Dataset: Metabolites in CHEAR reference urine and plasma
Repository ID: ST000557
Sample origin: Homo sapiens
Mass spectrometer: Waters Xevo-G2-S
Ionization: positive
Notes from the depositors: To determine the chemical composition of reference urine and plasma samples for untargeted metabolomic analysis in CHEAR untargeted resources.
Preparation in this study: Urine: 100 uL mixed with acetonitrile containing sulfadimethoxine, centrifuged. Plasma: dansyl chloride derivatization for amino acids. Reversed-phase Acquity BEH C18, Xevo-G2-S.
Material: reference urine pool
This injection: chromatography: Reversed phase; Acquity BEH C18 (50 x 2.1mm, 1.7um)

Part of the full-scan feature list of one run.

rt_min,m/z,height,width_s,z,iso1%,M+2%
2.70,252.076,1.1e3,6,-,-,-
2.70,184.086,1.0e3,5,-,-,-
2.72,170.075,9.4e2,10,-,-,-
2.72,145.068,7.6e2,7,-,-,-
2.73,144.069,7.5e3,6,-,-,-
2.73,287.155,3.1e3,8,-,-,-
2.73,353.174,2.2e3,9,1,11,-
2.75,271.119,3.0e4,5,1,7,-
2.75,172.088,2.7e4,5,-,-,-
2.75,271.330,1.8e3,6,-,-,-
2.75,345.191,1.1e3,7,-,-,-
2.77,272.113,1.1e3,7,-,-,-
2.78,246.124,1.6e5,5,1,9,-
2.80,246.325,4.1e4,4,-,-,-
2.86,180.101,7.5e2,9,-,-,-
2.87,216.114,3.7e4,5,1,6,-
2.87,241.107,1.0e3,3,-,-,-
2.87,331.176,1.0e3,6,-,-,-
2.89,145.079,1.2e3,17,-,-,-
2.91,344.231,1.9e3,6,-,-,-
2.91,145.075,8.6e2,10,-,-,-
2.92,288.168,1.6e3,8,-,-,-
2.94,287.150,8.7e4,5,1,8,-
2.94,287.368,1.3e4,3,-,-,-
2.94,244.109,1.4e3,8,-,-,-
2.96,184.044,1.5e4,5,1,4,-
2.96,315.195,4.4e3,8,-,-,-
2.96,138.038,2.9e3,5,-,-,-
2.96,166.034,2.1e3,6,-,-,-
2.97,315.192,3.3e3,9,-,-,-
3.02,299.151,4.0e3,4,-,-,-
3.08,216.114,1.2e4,5,-,-,-
3.08,198.104,1.8e3,3,-,-,-
3.08,260.140,9.3e2,11,-,-,-
3.09,286.119,1.5e4,3,1,9,-
3.09,246.124,9.6e3,6,-,-,-
3.09,301.168,6.8e3,6,1,14,-
3.09,310.130,1.0e3,5,-,-,-
3.09,228.116,8.5e2,5,-,-,-
3.09,286.334,8.0e2,3,-,-,-
3.09,302.153,7.2e2,9,-,-,-
3.13,286.156,1.4e4,4,-,-,-
3.13,279.094,1.2e3,25,-,-,-
3.16,144.070,5.6e3,7,-,-,-
3.16,279.101,7.5e2,7,-,-,-
3.18,186.103,5.0e4,5,1,6,-
3.18,145.077,1.1e3,6,-,-,-
3.20,290.139,8.5e4,4,1,7,-
3.20,290.357,1.4e4,4,-,-,-
3.20,255.120,1.8e3,6,-,-,-
3.20,312.123,1.7e3,4,-,-,-
3.23,287.156,1.1e3,14,-,-,-
3.25,300.131,1.0e3,4,1,15,-
3.27,166.033,3.6e4,4,-,-,-
3.27,138.039,1.4e4,5,1,4,-
3.27,183.060,9.9e3,4,-,-,-
3.27,287.150,1.5e3,8,-,-,-
3.27,164.016,1.1e3,6,-,-,-
3.28,205.042,3.2e3,8,1,8,-
3.28,330.147,2.9e3,5,-,-,-
3.30,269.092,7.9e3,4,-,-,-
3.30,247.110,6.2e3,5,-,-,-
3.32,282.125,2.9e3,5,-,-,-
3.33,260.139,2.2e5,5,1,16,-
3.33,260.347,7.3e4,4,1,4,-
3.33,236.059,1.4e4,4,-,-,-
3.33,260.554,1.0e4,4,-,-,-
3.33,186.067,8.0e3,4,-,-,-
3.33,144.069,5.9e3,4,-,-,-
3.33,242.130,4.7e3,4,-,-,-
3.33,143.062,3.0e3,6,-,-,-
3.33,316.141,2.7e3,5,-,-,-
3.33,117.060,7.7e2,6,-,-,-
3.35,343.184,1.4e3,8,-,-,-
3.38,343.193,8.9e2,7,-,-,-
3.40,324.133,1.2e3,5,-,-,-
3.40,302.160,8.6e2,5,-,-,-
3.42,146.061,1.8e3,7,-,-,-
3.44,432.287,2.8e3,4,-,-,-
3.44,323.152,1.2e3,5,-,-,-
3.46,432.280,3.7e3,6,-,-,-
3.49,261.145,1.2e3,5,-,-,-
3.51,142.055,9.6e2,6,-,-,-
3.52,230.092,3.3e5,5,1,6,-
3.52,230.288,1.4e5,5,-,-,-
3.52,230.482,3.7e4,3,-,-,-
3.52,252.075,1.1e4,5,-,-,-
3.52,143.061,8.3e3,5,-,-,-
3.52,145.077,1.8e3,8,-,-,-
3.52,186.100,1.0e3,8,-,-,-
3.54,186.106,7.4e2,8,-,-,-
3.56,200.119,1.1e5,5,1,6,-
3.56,200.300,1.7e4,4,-,-,-
3.56,144.069,7.7e3,7,-,-,-
3.56,117.059,9.0e2,5,-,-,-
3.59,170.072,2.6e4,5,-,-,-
3.59,333.136,2.8e3,4,-,-,-
3.61,258.124,1.0e5,4,-,-,-
3.61,280.105,1.9e3,4,-,-,-
3.63,269.139,1.3e3,4,1,13,-
3.64,229.107,1.0e3,6,-,-,-
3.64,279.100,7.2e2,11,-,-,-
3.68,476.297,1.3e3,9,-,-,-
3.69,311.114,9.5e4,4,1,6,-
3.69,311.340,1.6e4,4,-,-,-
3.69,476.309,3.2e3,5,1,18,-
3.69,302.151,2.3e3,4,-,-,-
3.71,181.079,2.2e4,4,-,-,-
3.73,337.131,9.0e3,4,-,-,-
3.73,279.085,7.2e2,12,-,-,-
3.77,409.225,6.7e3,5,1,13,-
3.77,314.140,1.2e3,6,-,-,-
3.77,205.125,1.0e3,9,-,-,-
3.78,294.124,1.4e5,5,1,9,-
3.78,294.344,3.9e4,4,-,-,-
3.78,180.050,3.1e3,4,-,-,-
3.78,316.105,3.1e3,4,-,-,-
3.78,314.156,1.8e3,5,-,-,-
3.80,271.119,1.3e5,4,1,14,-
3.80,271.331,2.7e4,4,-,-,-
3.80,293.102,2.3e4,4,-,-,-
3.80,290.151,1.2e4,8,-,-,-
3.80,315.182,9.7e3,5,-,-,-
3.80,271.542,2.0e3,4,-,-,-
3.80,312.135,9.8e2,8,-,-,-
3.83,324.365,3.6e3,3,-,-,-
3.83,198.061,2.8e3,6,-,-,-
3.85,324.135,4.1e4,5,-,-,-
3.90,520.337,2.7e3,4,-,-,-
3.92,221.022,1.1e3,7,-,-,-
3.94,272.140,4.0e3,6,1,15,-
3.94,416.192,1.2e3,4,-,-,-
3.95,262.107,8.7e2,4,-,-,-
3.97,337.130,1.0e4,4,-,-,-
3.99,200.119,5.0e5,5,1,9,-
3.99,200.301,2.4e5,5,1,2,-
3.99,200.482,8.7e4,5,-,-,-
3.99,144.069,4.7e4,5,-,-,-
3.99,200.626,2.3e4,3,-,-,-
3.99,200.810,1.5e4,3,-,-,-
3.99,200.663,1.1e4,3,-,-,-
3.99,183.093,7.1e3,5,-,-,-
3.99,145.076,6.4e3,5,1,6,-
3.99,200.991,5.2e3,3,-,-,-
4.00,117.059,3.9e3,5,1,6,-
4.04,324.135,2.8e4,4,-,-,-
4.04,198.104,6.0e3,4,1,8,-
4.06,390.251,1.5e3,13,-,-,-
4.06,274.123,8.0e2,5,-,-,-
4.08,184.088,6.4e4,4,1,6,-
4.08,327.182,6.0e3,3,-,-,-
4.09,564.364,1.7e3,5,-,-,-
4.09,310.120,1.6e3,6,-,-,-
4.09,314.156,8.1e2,6,-,-,-
4.11,322.130,1.9e4,4,-,-,-
4.11,118.087,1.3e3,23,1,12,-
4.13,194.119,8.2e2,5,-,-,-
4.16,285.135,1.1e4,5,1,8,-
4.16,272.038,4.5e3,6,-,-,-
4.16,307.118,2.5e3,4,-,-,-
4.16,221.022,1.4e3,9,-,-,-
4.16,273.047,1.1e3,4,-,-,-
4.18,204.140,2.1e3,5,-,-,-
4.18,272.047,1.0e3,7,-,-,-
4.19,294.124,6.6e3,4,-,-,-
4.21,471.216,5.2e3,4,1,23,-
4.21,279.091,8.8e2,9,-,-,-
4.23,304.155,2.0e4,4,-,-,-
4.23,390.246,1.1e3,7,-,-,-
4.24,305.149,8.7e2,6,-,-,-
4.26,329.197,1.4e4,6,1,11,-
4.26,608.390,8.8e2,5,-,-,-
4.30,189.049,2.2e4,4,-,-,-
4.31,186.067,2.1e3,5,-,-,-
4.31,218.118,1.5e3,3,-,-,-
4.31,255.126,7.9e2,5,-,-,-
4.33,358.097,1.1e3,9,-,-,-
4.33,392.144,1.1e3,5,-,-,-
4.35,358.085,3.7e3,6,-,-,-
4.35,256.110,2.5e3,9,-,-,-
4.35,279.096,1.0e3,17,1,28,-
4.37,316.166,3.7e3,5,-,-,-
4.42,269.090,6.1e4,4,-,-,-
4.42,247.108,1.5e4,4,-,-,-
4.42,136.078,4.2e3,4,-,-,-
4.42,285.066,8.9e2,5,-,-,-
4.44,344.196,8.4e3,4,1,6,-
4.44,214.134,6.4e3,6,1,9,-
4.49,118.087,1.1e3,28,-,-,-
4.52,286.201,4.1e4,4,-,-,-
4.54,202.098,6.3e3,4,-,-,-
4.54,416.178,1.5e3,5,-,-,-
4.55,307.160,2.1e3,8,-,-,-
4.55,410.102,1.2e3,3,-,-,-
4.57,471.216,1.2e3,6,-,-,-
4.60,154.124,1.1e4,4,-,-,-
4.62,244.146,3.8e3,5,-,-,-
4.62,393.151,7.1e2,5,-,-,-
4.66,441.203,9.3e3,3,-,-,-
4.66,442.195,9.3e2,6,-,-,-
4.66,442.213,8.3e2,7,-,-,-
4.68,321.133,7.8e5,4,1,8,-
4.68,321.364,4.1e5,4,-,-,-
4.68,321.593,2.1e5,4,-,-,-
4.68,343.117,3.2e4,4,-,-,-
4.68,188.083,9.0e3,3,-,-,-
4.68,143.062,6.9e3,4,-,-,-
4.68,344.103,7.5e2,4,-,-,-
4.68,142.053,7.1e2,5,-,-,-
4.69,233.079,2.5e4,5,-,-,-
4.69,149.061,1.2e4,4,1,6,-
4.69,118.065,1.0e3,6,-,-,-
4.71,404.190,1.5e3,5,-,-,-
4.73,278.129,7.5e4,4,1,11,-
4.73,198.104,4.0e4,4,1,5,-
4.73,278.343,8.9e3,4,-,-,-
4.74,264.114,8.3e4,4,-,-,-
4.74,264.322,1.2e4,3,-,-,-
4.74,429.205,1.0e4,4,-,-,-
4.74,315.185,1.7e3,4,-,-,-
4.74,375.765,1.5e3,3,-,-,-
4.76,353.076,3.8e3,5,-,-,-
4.78,292.140,2.3e3,4,-,-,-
4.78,323.150,1.2e3,7,-,-,-
4.80,340.167,6.3e3,3,-,-,-
4.81,406.186,2.4e5,4,1,34,-
4.81,406.445,9.2e4,3,-,-,-
4.81,345.146,1.6e4,5,-,-,-
4.81,601.171,5.3e3,3,-,-,-
4.81,160.088,4.8e3,6,-,-,-
4.81,144.068,2.1e3,7,-,-,-
4.81,443.202,7.8e2,5,-,-,-
4.83,214.135,4.2e4,4,1,6,-
4.83,258.121,3.6e3,4,-,-,-
4.83,145.077,1.8e3,4,-,-,-
4.83,258.136,1.3e3,7,-,-,-
4.85,212.083,8.5e4,4,-,-,-
4.85,184.088,9.9e3,3,1,7,-
4.85,443.223,1.3e3,6,-,-,-
4.86,330.181,1.8e4,5,1,9,-
4.86,399.180,4.0e3,4,-,-,-
4.86,489.263,3.5e3,3,-,-,-
4.86,279.096,1.6e3,18,-,-,-
4.86,118.090,1.0e3,21,-,-,-
4.86,367.078,8.2e2,9,-,-,-
4.88,377.197,6.8e4,3,1,14,-
4.88,377.446,9.0e3,3,-,-,-
4.88,384.201,1.7e3,5,-,-,-
4.88,257.109,8.3e2,18,-,-,-
4.90,217.078,2.8e5,3,1,4,-
4.90,310.202,1.1e4,4,-,-,-
4.90,239.062,4.4e3,4,-,-,-
4.90,311.201,9.1e2,7,-,-,-
4.91,203.063,1.3e5,4,-,-,-
4.91,337.145,8.0e2,5,-,-,-
4.91,112.021,7.9e2,3,-,-,-
4.95,414.175,1.4e3,4,-,-,-
4.96,311.096,1.0e5,4,1,6,-
4.96,144.070,1.4e3,4,-,-,-
4.99,456.217,8.6e2,6,-,-,-
5.00,278.108,1.9e6,3,-,-,-
5.00,278.323,1.1e6,3,-,-,-
5.00,278.536,5.9e5,3,-,-,-
5.00,279.116,5.9e5,6,1,3,-
5.00,279.332,3.9e5,3,-,-,-
5.00,278.705,3.1e5,3,-,-,-
5.00,279.546,2.6e5,3,-,-,-
5.00,278.750,2.4e5,3,-,-,-
5.00,279.155,1.0e5,3,-,-,-
5.00,397.179,9.5e2,6,-,-,-
5.02,228.148,1.1e3,7,-,-,-
5.04,310.202,2.0e4,4,-,-,-
5.04,333.144,2.1e3,5,-,-,-
5.05,287.130,1.7e4,4,-,-,-
5.05,288.218,6.6e3,3,-,-,-
5.05,455.218,3.9e3,9,-,-,-
5.05,342.184,2.0e3,8,-,-,-
5.05,455.239,1.5e3,9,-,-,-
5.05,386.210,1.3e3,10,-,-,-
5.05,257.101,7.6e2,7,-,-,-
5.07,252.078,5.0e3,3,-,-,-
5.07,386.201,1.1e3,10,-,-,-
5.07,288.138,8.7e2,6,-,-,-
5.09,221.022,2.9e3,46,-,-,-
5.09,212.117,1.8e3,7,-,-,-
5.10,194.119,9.5e2,30,-,-,-
5.10,457.217,8.3e2,9,-,-,-
5.12,317.140,6.1e4,4,1,7,-
5.14,291.132,1.0e4,4,-,-,-
5.14,167.087,9.6e2,5,-,-,-
5.14,118.083,8.2e2,6,-,-,-
5.16,309.312,1.0e4,4,-,-,-
5.16,430.282,1.1e3,11,1,31,-
5.17,309.086,7.3e4,5,1,7,2
5.17,258.107,4.1e4,4,-,-,-
5.17,321.117,7.5e3,4,-,-,-
5.17,279.095,7.0e3,6,1,14,-
5.17,210.104,4.7e3,4,-,-,-
5.17,469.239,2.1e3,7,-,-,-
5.17,426.170,1.8e3,4,-,-,-
5.17,310.114,8.8e2,4,-,-,-
5.17,183.092,7.6e2,4,-,-,-
5.21,236.031,2.8e5,4,-,-,-
5.21,297.954,1.5e4,4,-,-,-
5.21,302.234,1.1e4,5,-,-,-
5.21,238.028,8.9e3,4,-,-,-
5.21,112.023,8.5e3,6,-,-,-
5.21,299.952,5.4e3,4,-,-,-
5.22,314.187,1.0e4,3,1,5,-
5.24,311.113,5.0e3,8,-,-,-
5.26,540.221,8.1e2,8,-,-,-
5.27,378.181,1.3e5,3,1,19,1
5.27,481.236,1.2e4,4,1,20,-
5.27,471.251,7.8e3,4,-,-,-
5.27,400.164,4.3e3,4,-,-,-
5.27,356.203,7.4e2,8,-,-,-
5.30,406.188,2.4e4,3,1,15,-
5.30,428.169,1.8e4,3,-,-,-
5.30,312.220,9.6e2,6,-,-,-
5.31,364.202,1.3e5,3,1,15,-
5.31,278.191,1.6e4,3,-,-,-
5.31,309.125,1.4e3,7,-,-,-
5.35,228.151,1.4e4,8,1,8,-
5.36,314.236,4.2e3,4,-,-,-
5.36,412.235,2.1e3,4,-,-,-
5.36,616.398,8.9e2,5,-,-,-
5.38,294.113,2.5e3,5,-,-,-
5.40,325.111,6.6e5,4,1,6,-
5.40,325.343,3.4e5,4,-,-,-
5.40,325.573,1.7e5,4,-,-,-
5.40,371.162,3.0e4,4,-,-,-
5.40,214.099,1.8e4,4,-,-,-
5.40,347.095,1.2e4,4,-,-,-
5.40,144.069,1.2e4,4,-,-,-
5.40,166.033,1.2e4,4,-,-,-
5.40,186.104,1.2e4,4,-,-,-
5.40,294.126,6.9e3,5,-,-,-
5.40,143.062,3.9e3,4,-,-,-
5.40,393.146,2.8e3,4,1,18,-
5.40,145.076,2.1e3,5,1,9,-
5.40,117.058,1.6e3,4,-,-,-
5.40,527.283,9.5e2,5,-,-,-
5.41,301.145,8.9e4,4,-,-,-
5.41,301.368,1.3e4,5,-,-,-
5.43,520.256,8.0e3,4,1,8,-
5.43,460.176,1.0e3,6,-,-,-
5.43,368.202,9.2e2,4,-,-,-
5.43,400.200,7.5e2,4,-,-,-
5.43,461.195,7.1e2,7,-,-,-
5.45,262.134,4.6e4,4,1,14,1
5.45,460.198,2.9e3,5,-,-,-
5.45,454.303,2.8e3,5,-,-,-
5.45,370.213,2.2e3,4,-,-,-
5.45,245.109,1.7e3,5,-,-,-
5.45,483.258,1.2e3,8,-,-,-
5.45,541.233,1.1e3,11,-,-,-
5.46,370.197,7.3e2,6,-,-,-
5.48,358.260,5.5e3,3,-,-,-
5.48,310.189,3.4e3,6,-,-,-
5.48,498.361,1.1e3,4,-,-,-
5.50,310.203,1.2e3,9,-,-,-
5.53,519.251,6.7e4,5,1,15,-
5.53,260.121,4.9e4,3,-,-,-
5.53,261.114,1.9e4,5,-,-,-
5.53,542.356,1.5e4,4,-,-,-
5.53,541.224,1.4e3,3,-,-,-
5.53,339.153,8.5e2,4,-,-,-
5.53,140.002,7.5e2,21,-,-,-
5.55,321.135,1.8e5,4,1,8,-
5.55,343.116,9.6e4,3,-,-,-
5.55,586.382,3.7e4,3,-,-,-
5.55,160.088,2.2e4,4,1,3,-
5.55,143.062,1.0e4,4,-,-,-
5.55,339.130,4.2e3,5,-,-,-
5.55,246.244,2.2e3,4,-,-,-
5.55,142.053,1.2e3,5,-,-,-
5.55,507.250,8.8e2,8,-,-,-
5.58,275.089,1.7e5,4,1,11,-
5.58,149.061,1.4e5,4,1,4,-
5.58,275.302,4.8e4,3,-,-,-
5.58,630.407,4.4e4,4,1,21,-
5.58,149.217,2.7e4,3,-,-,-
5.58,226.100,1.6e3,5,-,-,-
5.60,674.434,1.4e4,5,1,19,-
5.60,118.066,3.8e3,5,-,-,-
5.60,280.097,2.7e3,5,-,-,-
5.60,280.083,1.2e3,7,-,-,-
5.60,123.045,8.5e2,5,-,-,-
5.62,718.469,1.8e3,5,-,-,-
5.64,451.272,2.0e3,10,-,-,-
5.64,476.189,1.6e3,5,-,-,-
5.66,257.109,3.2e4,4,-,-,-
5.69,337.110,1.3e3,7,1,17,-
5.71,278.082,2.5e3,3,-,-,-
5.71,339.137,9.3e2,6,-,-,-
5.72,160.091,1.3e3,6,-,-,-
5.76,242.166,2.5e4,3,-,-,-
5.79,219.057,7.2e5,6,1,4,-
5.79,279.904,6.1e5,4,-,-,-
5.79,219.248,3.8e5,5,-,-,-
